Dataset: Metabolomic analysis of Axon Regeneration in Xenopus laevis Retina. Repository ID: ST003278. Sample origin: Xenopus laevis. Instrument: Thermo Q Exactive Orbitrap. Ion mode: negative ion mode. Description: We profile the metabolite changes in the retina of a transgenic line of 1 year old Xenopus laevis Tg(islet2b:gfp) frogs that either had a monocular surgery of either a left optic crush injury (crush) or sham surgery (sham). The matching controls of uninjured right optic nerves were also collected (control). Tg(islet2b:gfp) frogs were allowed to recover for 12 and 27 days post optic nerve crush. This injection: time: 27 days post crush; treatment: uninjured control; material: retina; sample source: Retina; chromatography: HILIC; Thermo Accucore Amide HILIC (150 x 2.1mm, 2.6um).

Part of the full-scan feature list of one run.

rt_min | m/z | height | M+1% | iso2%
3.68 | 172.093 | 7.4e3 | - | -
3.68 | 252.014 | 4.8e3 | - | -
3.68 | 222.811 | 4.0e3 | - | -
3.68 | 452.923 | 3.9e3 | - | -
3.68 | 215.800 | 3.2e3 | - | -
3.68 | 172.095 | 2.7e3 | - | -
3.69 | 197.802 | 1.6e4 | - | -
3.69 | 132.869 | 9.8e3 | - | -
3.69 | 178.904 | 3.2e3 | - | -
3.69 | 141.894 | 3.1e3 | - | -
3.69 | 75.007 | 3.1e3 | - | -
3.69 | 275.824 | 2.5e3 | - | -
3.73 | 156.056 | 1.0e4 | - | -
3.73 | 126.904 | 3.2e3 | - | -
3.73 | 226.978 | 3.0e3 | - | -
3.75 | 139.001 | 2.2e4 | - | -
3.75 | 224.803 | 2.1e4 | - | -
3.75 | 172.083 | 1.8e4 | - | -
3.75 | 195.806 | 1.6e4 | - | -
3.75 | 136.909 | 1.1e4 | - | -
3.75 | 157.967 | 1.0e4 | - | -
3.75 | 98.906 | 9.3e3 | - | -
3.75 | 140.912 | 7.6e3 | - | -
3.75 | 188.933 | 7.0e3 | - | -
3.75 | 222.830 | 6.8e3 | - | -
3.75 | 238.093 | 6.4e3 | - | -
3.75 | 138.005 | 6.3e3 | - | -
3.75 | 413.650 | 6.3e3 | - | -
3.75 | 261.813 | 5.5e3 | - | -
3.75 | 302.028 | 5.4e3 | - | -
3.75 | 434.579 | 5.3e3 | - | -
3.75 | 789.391 | 5.3e3 | - | -
3.75 | 245.947 | 4.5e3 | - | -
3.75 | 167.931 | 4.1e3 | - | -
3.75 | 267.848 | 4.0e3 | - | -
3.75 | 127.000 | 3.7e3 | - | -
3.75 | 110.898 | 3.4e3 | - | -
3.75 | 329.131 | 3.2e3 | - | -
3.75 | 141.894 | 2.9e3 | - | -
3.76 | 245.989 | 7.0e3 | - | -
